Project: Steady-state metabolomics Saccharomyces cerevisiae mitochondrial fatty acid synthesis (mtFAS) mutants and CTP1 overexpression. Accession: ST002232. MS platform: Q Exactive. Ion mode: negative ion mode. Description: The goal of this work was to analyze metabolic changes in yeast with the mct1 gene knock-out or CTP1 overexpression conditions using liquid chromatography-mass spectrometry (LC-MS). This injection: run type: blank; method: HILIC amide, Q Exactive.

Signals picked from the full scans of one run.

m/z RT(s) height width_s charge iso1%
144.021 205 3.2e6 3 - -
212.058 205 3.2e6 11 - -
146.047 205 2.9e6 3 - -
129.046 205 2.7e6 5 - -
129.033 205 2.6e6 2 - -
162.031 205 2.4e6 3 - -
235.074 205 2.4e6 3 - -
102.010 205 2.4e6 2 - -
227.069 205 2.3e6 8 - -
198.042 205 2.0e6 2 - -
174.042 205 2.0e6 6 - -
177.042 205 1.9e6 17 - -
136.015 205 1.8e6 2 - -
194.047 205 1.5e6 1 - -
197.047 205 1.5e6 4 - -
221.058 205 1.5e6 3 - -
148.071 205 1.5e6 11 - -
224.058 205 1.5e6 3 - -
188.066 205 1.5e6 2 - -
106.048 205 1.4e6 3 - -
174.031 205 1.4e6 2 - -
123.031 205 1.4e6 2 - -
217.084 205 1.3e6 3 - -
149.055 205 1.2e6 6 - -
257.079 205 1.2e6 4 - -
147.076 205 1.1e6 3 - -
214.093 205 1.1e6 2 - -
211.082 205 1.1e6 4 - -
96.046 205 1.0e6 3 - -
103.018 205 2.2e6 2 - -
244.084 205 1.8e6 2 - -
168.032 205 1.6e6 3 - -
128.026 205 1.3e6 4 - -
169.040 205 1.2e6 2 - -
122.040 205 1.1e6 2 - -
80.002 205 1.1e6 3 - -
133.016 206 2.5e6 2 - -
108.021 206 4.7e6 2 - -
124.015 206 4.0e6 2 - -
186.042 206 2.2e6 4 - -
97.005 206 2.1e6 2 - -
183.031 206 1.5e6 2 - -
143.049 206 1.4e6 2 - -
106.005 206 1.4e6 6 - -
107.013 206 1.4e6 2 - -
101.000 206 1.4e6 2 - -
109.005 206 1.2e6 2 - -
163.026 206 1.1e6 3 - -
117.029 206 1.1e6 2 - -
82.041 207 6.2e6 3 - -
106.045 207 4.6e6 6 - -
104.026 207 4.2e6 3 - -
77.014 207 2.3e6 2 - -
183.031 208 1.4e6 7 - -
184.027 208 1.0e6 6 - -
82.030 209 6.7e6 3 - -
124.056 209 1.1e6 19 - -
82.041 209 6.4e6 3 - -
106.049 209 1.4e6 5 - -
145.028 209 1.1e6 4 - -
135.044 209 1.1e6 2 - -
156.032 210 1.8e6 4 - -
81.046 210 4.5e6 4 - -
226.085 210 1.3e6 3 - -
293.127 210 1.3e6 4 - -
306.111 211 9.6e5 5 - -
297.110 211 9.3e5 4 - -
106.036 212 1.2e6 2 - -
81.046 212 4.0e6 2 - -
122.056 212 2.0e6 5 - -
121.056 212 1.7e6 4 - -
125.055 212 1.2e6 10 - -
106.049 212 1.1e6 1 - -
147.044 212 9.8e5 5 - -
106.005 212 1.5e6 2 - -
157.016 212 1.1e6 6 - -
159.056 212 9.8e5 5 - -
203.069 212 9.5e5 7 - -
93.029 212 9.4e5 3 - -
106.036 213 2.6e6 2 - -
118.045 213 1.1e6 3 - -
106.038 213 4.7e6 2 - -
81.046 213 4.2e6 2 - -
132.061 213 3.7e6 2 - -
131.041 213 3.2e6 2 - -
197.058 213 2.6e6 2 - -
291.111 213 2.4e6 1 - -
179.058 213 2.2e6 8 - -
268.095 213 2.1e6 5 - -
189.042 213 2.1e6 9 - -
279.111 213 2.0e6 2 - -
199.082 213 1.8e6 2 - -
180.032 213 1.7e6 1 - -
332.137 213 1.2e6 4 - -
229.121 213 1.1e6 2 - -
228.053 213 1.1e6 8 - -
213.053 213 1.1e6 2 - -
162.042 213 9.9e5 12 - -
265.095 213 9.8e5 4 - -
145.040 213 9.3e5 7 - -
99.020 214 4.1e6 9 - -
132.040 214 2.9e6 2 - -
165.042 214 1.4e6 9 - -
106.030 214 1.1e6 3 - -
82.041 215 5.6e6 2 - -
106.045 215 4.6e6 2 - -
106.038 215 4.5e6 2 - -
106.046 215 1.8e6 6 - -
106.037 215 1.7e6 1 - -
170.047 215 5.5e6 1 - -
141.021 215 4.7e6 1 - -
238.085 215 2.3e6 2 - -
171.031 215 1.9e6 2 - -
250.084 215 1.6e6 1 - -
133.056 215 1.5e6 2 - -
209.058 215 1.3e6 1 - -
89.018 215 9.8e5 6 - -
118.005 216 3.8e6 1 - -
145.016 216 3.2e6 2 - -
124.015 216 3.0e6 6 - -
133.016 216 2.5e6 2 - -
101.000 216 1.6e6 3 - -
168.032 216 1.5e6 4 - -
92.029 216 1.3e6 2 - -
80.002 216 1.1e6 2 - -
107.013 216 1.0e6 9 - -
82.030 218 6.7e6 6 - -
148.063 218 2.7e6 4 - -
121.056 218 1.9e6 3 - -
133.056 218 1.3e6 2 - -
261.089 218 1.2e6 3 - -
106.078 218 1.1e6 3 - -
82.041 218 6.3e6 4 - -
81.046 219 4.2e6 7 - -
145.041 219 9.6e5 4 - -
118.045 219 9.4e5 3 - -
92.029 219 9.7e5 5 - -
106.049 219 1.5e6 1 - -
82.030 221 4.9e6 2 - -
97.005 221 2.4e6 1 - -
145.016 221 2.3e6 2 - -
142.016 221 1.1e6 5 - -
141.021 221 3.5e6 1 - -
131.041 221 3.2e6 3 - -
124.015 221 2.8e6 1 - -
118.005 221 2.2e6 2 - -
133.016 221 2.1e6 1 - -
80.002 221 1.3e6 1 - -
82.030 223 4.5e6 1 - -
141.021 224 4.6e6 1 - -
118.005 224 3.1e6 1 - -
140.026 224 1.9e6 1 - -
82.030 225 4.3e6 2 - -
82.041 225 6.3e6 5 - -
120.061 225 1.6e6 3 - -
305.127 225 1.5e6 1 - -
292.131 225 1.2e6 1 - -
284.126 225 9.6e5 2 - -
257.079 225 9.4e5 2 - -
134.895 225 4.2e6 2 - -
112.986 225 1.1e6 3 - -
135.971 225 1.0e6 4 - -
106.045 225 3.9e6 3 - -
82.030 226 6.2e6 3 - -
145.016 227 1.8e6 3 - -
130.029 227 1.5e6 3 - -
186.067 227 1.3e6 9 - -
81.046 228 4.0e6 7 - -
106.037 228 2.6e6 2 - -
97.005 228 2.3e6 2 - -
77.014 228 2.2e6 2 - -
91.034 228 1.9e6 9 - -
134.056 228 1.9e6 2 - -
120.061 228 1.4e6 3 - -
106.049 228 1.2e6 2 - -
137.060 228 1.1e6 2 - -
106.035 228 9.9e5 4 - -
242.068 228 9.7e5 4 - -
266.116 228 3.0e6 2 - -
154.041 228 1.7e6 2 - -
209.083 228 1.2e6 7 - -
270.111 228 1.2e6 4 - -
308.126 228 1.1e6 5 - -
124.015 229 2.6e6 2 - -
101.000 229 1.7e6 4 - -
130.029 229 1.5e6 2 - -
106.047 229 1.5e6 3 - -
168.032 229 1.3e6 3 - -
106.005 229 1.3e6 2 - -
108.034 229 1.2e6 4 - -
91.013 229 1.0e6 4 - -
206.068 229 9.9e5 4 - -
160.015 229 9.7e5 3 - -
134.000 229 9.4e5 4 - -
176.066 229 9.4e5 8 - -
141.021 229 4.8e6 2 - -
82.041 229 4.2e6 2 - -
145.016 229 2.4e6 3 - -
305.127 229 1.8e6 2 - -
254.116 229 1.4e6 11 - -
